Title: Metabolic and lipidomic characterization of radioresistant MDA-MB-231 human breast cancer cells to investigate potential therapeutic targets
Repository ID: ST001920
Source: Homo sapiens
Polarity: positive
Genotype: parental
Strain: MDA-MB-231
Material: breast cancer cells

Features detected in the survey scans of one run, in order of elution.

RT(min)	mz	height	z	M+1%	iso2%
1.00	772.6	1.6e4	1	71	-
1.00	633.1	1.6e4	-	-	-
1.00	631.3	1.4e4	-	-	-
1.01	734.4	2.9e4	-	-	-
1.01	706.5	2.3e4	-	-	-
1.01	704.5	2.1e4	-	-	-
1.01	763.2	1.6e4	-	-	-
1.01	986.4	1.6e4	1	89	-
1.01	485.1	1.5e4	-	-	-
1.01	895.6	1.9e4	-	-	-
1.01	1035.9	1.8e4	-	-	-
1.01	641.0	1.8e4	-	-	-
1.01	808.9	1.6e4	-	-	-
1.01	598.9	1.5e4	-	-	-
1.01	776.7	1.8e4	-	-	-
1.01	685.3	1.8e4	-	-	-
1.01	1009.3	2.9e4	-	-	-
1.01	586.1	2.1e4	-	-	-
1.01	818.1	2.7e4	-	-	-
1.01	1043.1	1.7e4	-	-	-
1.01	834.7	1.5e4	-	-	-
1.02	508.6	2.3e4	-	-	-
1.02	703.4	2.0e4	-	-	-
1.02	590.9	1.7e4	-	-	-
1.02	836.3	1.6e4	1	58	-
1.02	1034.3	1.5e4	-	-	-
1.02	718.5	2.3e4	-	-	-
1.02	684.1	2.1e4	-	-	-
1.02	815.8	2.0e4	-	-	-
1.02	754.5	1.7e4	1	55	-
1.02	825.3	1.4e4	-	-	-
1.02	592.6	2.8e4	-	-	-
1.02	815.8	2.3e4	-	-	-
1.02	576.4	2.2e4	-	-	-
1.02	595.8	2.1e4	-	-	-
1.02	812.4	1.8e4	-	-	-
1.02	1015.3	1.7e4	-	-	-
1.02	623.3	1.5e4	-	-	-
1.02	836.4	1.5e4	1	64	-
1.02	823.0	2.2e4	-	-	-
1.02	748.4	2.2e4	-	-	-
1.02	823.4	2.2e4	-	-	-
1.02	624.4	2.0e4	-	-	-
1.02	825.1	1.8e4	-	-	-
1.02	622.9	1.7e4	-	-	-
1.02	1168.5	1.7e4	-	-	-
1.02	825.1	1.5e4	-	-	-
1.02	1045.5	1.5e4	-	-	-
1.02	808.6	2.4e4	-	-	-
1.02	895.9	2.2e4	-	-	-
1.02	563.7	2.1e4	-	-	-
1.02	821.3	1.9e4	-	-	-
1.03	610.0	2.9e4	-	-	-
1.03	985.5	2.1e4	1	72	-
1.03	1030.4	1.9e4	-	-	-
1.03	775.1	1.9e4	-	-	-
1.03	794.5	1.7e4	-	-	-
1.03	532.3	1.7e4	-	-	-
1.03	685.1	1.7e4	-	-	-
1.03	806.4	1.5e4	-	-	-
1.03	777.1	1.4e4	-	-	-
1.03	735.5	2.1e4	-	-	-
1.03	586.1	1.7e4	-	-	-
1.03	1015.4	1.6e4	-	-	-
1.03	580.1	1.4e4	-	-	-
1.03	769.5	1.4e4	-	-	-
1.03	608.4	2.7e4	-	-	-
1.03	585.1	2.2e4	-	-	-
1.03	522.7	1.7e4	-	-	-
1.03	598.8	1.7e4	-	-	-
1.03	744.5	1.6e4	-	-	-
1.03	810.7	1.9e4	-	-	-
1.03	628.7	1.6e4	-	-	-
1.03	566.9	1.5e4	-	-	-
1.03	1042.7	1.4e4	1	89	-
1.03	785.3	3.1e4	-	-	-
1.03	824.7	1.8e4	-	-	-
1.03	575.7	1.6e4	-	-	-
1.04	579.2	2.4e4	-	-	-
1.04	800.0	2.3e4	-	-	-
1.04	797.7	1.6e4	-	-	-
1.04	784.8	2.9e4	-	-	-
1.04	1009.1	2.6e4	-	-	-
1.04	799.5	2.2e4	-	-	-
1.04	832.4	2.2e4	-	-	-
1.04	562.7	2.2e4	-	-	-
1.04	508.7	2.1e4	1	52	-
1.04	630.9	1.9e4	-	-	-
1.04	777.1	1.6e4	-	-	-
1.04	707.5	1.5e4	-	-	-
1.04	774.3	2.5e4	-	-	-
1.04	624.5	2.0e4	-	-	-
1.04	748.4	1.9e4	-	-	-
1.04	616.1	1.4e4	-	-	-
1.04	746.6	2.8e4	1	53	-
1.04	612.1	2.2e4	-	-	-
1.04	1071.7	1.7e4	-	-	-
1.04	791.5	1.4e4	-	-	-
1.04	576.6	2.2e4	-	-	-
1.04	504.6	1.8e4	-	-	-
1.04	523.2	1.7e4	-	-	-
1.04	1034.4	1.6e4	-	-	-
1.04	985.7	1.5e4	-	-	-
1.04	798.1	1.4e4	-	-	-
1.05	578.0	2.5e4	-	-	-
1.05	815.1	2.3e4	-	-	-
1.05	612.7	2.1e4	-	-	-
1.05	1168.6	1.6e4	-	-	-
1.05	1040.5	1.5e4	-	-	-
1.05	794.9	1.5e4	-	-	-
1.05	616.0	1.5e4	-	-	-
1.05	597.9	1.4e4	-	-	-
1.05	626.9	2.3e4	-	-	-
1.05	612.9	2.0e4	-	-	-
1.05	822.9	2.0e4	-	-	-
1.05	1031.8	1.6e4	1	74	-
1.05	591.3	1.5e4	-	-	-
1.05	777.9	1.5e4	-	-	-
1.05	762.8	2.5e4	-	-	-
1.05	703.6	2.2e4	-	-	-
1.05	835.1	1.8e4	-	-	-
1.05	818.0	3.1e4	-	-	-
1.05	790.1	2.1e4	-	-	-
1.05	704.5	1.8e4	-	-	-
1.05	780.4	1.7e4	-	-	-
1.05	796.8	1.8e4	-	-	-
1.05	686.8	1.7e4	-	-	-
1.05	686.1	1.7e4	-	-	-
1.05	537.4	1.7e4	-	-	-
1.05	814.4	1.6e4	-	-	-
1.05	601.0	1.6e4	-	-	-
1.05	1037.5	1.5e4	-	-	-
1.06	805.7	2.1e4	-	-	-
1.06	625.4	1.8e4	-	-	-
1.06	842.1	1.7e4	-	-	-
1.06	591.7	1.5e4	-	-	-
1.06	1088.5	1.5e4	-	-	-
1.06	816.7	3.1e4	-	-	-
1.06	593.7	2.2e4	-	-	-
1.06	810.4	1.8e4	1	72	-
1.06	1064.9	1.6e4	-	-	-
1.06	1042.2	2.3e4	1	71	-
1.06	791.8	2.2e4	-	-	-
1.06	592.3	2.0e4	-	-	-
1.06	590.7	1.8e4	-	-	-
1.06	812.5	1.7e4	-	-	-
1.06	813.5	1.7e4	-	-	-
1.06	809.3	1.6e4	-	-	-
1.06	758.2	3.0e4	-	-	-
1.06	985.2	2.5e4	-	-	-
1.06	537.1	1.9e4	-	-	-
1.06	834.8	1.9e4	-	-	-
1.06	1034.6	1.8e4	-	-	-
1.06	776.5	1.7e4	-	-	-
1.06	580.6	1.6e4	-	-	-
1.06	625.0	2.3e4	-	-	-
1.06	640.9	2.0e4	-	-	-
1.07	821.2	2.5e4	-	-	-
1.07	796.6	2.0e4	-	-	-
1.07	808.7	1.8e4	1	67	-
1.07	532.0	1.8e4	-	-	-
1.07	522.7	1.6e4	-	-	-
1.07	985.2	2.2e4	-	-	-
1.07	775.6	2.0e4	-	-	-
1.07	816.0	1.8e4	-	-	-
1.07	1057.5	1.8e4	-	-	-
1.07	685.2	1.7e4	-	-	-
1.07	836.7	1.7e4	1	55	-
1.07	1044.4	1.6e4	-	-	-
1.07	799.8	2.0e4	-	-	-
1.07	832.5	1.9e4	-	-	-
1.07	480.6	1.5e4	-	-	-
1.07	704.8	1.5e4	-	-	-
1.07	576.7	2.6e4	-	-	-
1.07	1035.7	2.1e4	-	-	-
1.07	783.7	1.9e4	-	-	-
1.07	735.6	1.8e4	-	-	-
1.07	596.7	1.8e4	-	-	-
1.07	1040.4	1.5e4	-	-	-
1.08	1009.4	3.1e4	-	-	-
1.08	783.6	2.4e4	-	-	-
1.08	624.6	2.0e4	-	-	-
1.08	783.4	1.9e4	-	-	-
1.08	747.5	1.9e4	-	-	-
1.08	627.4	1.7e4	-	-	-
1.08	676.2	1.7e4	-	-	-
1.08	1043.9	1.7e4	-	-	-
1.08	1086.0	1.5e4	-	-	-
1.08	641.4	1.5e4	-	-	-
1.08	759.7	3.0e4	-	-	-
1.08	762.5	3.0e4	1	45	-
1.08	1034.0	1.8e4	-	-	-
1.08	815.5	2.0e4	-	-	-
1.08	810.5	1.9e4	-	-	-
1.08	580.2	1.6e4	-	-	-
1.08	1027.8	1.6e4	1	63	-
1.08	1082.3	1.9e4	-	-	-
1.08	792.4	1.9e4	-	-	-
1.08	563.9	1.7e4	-	-	-
1.08	821.4	2.1e4	-	-	-
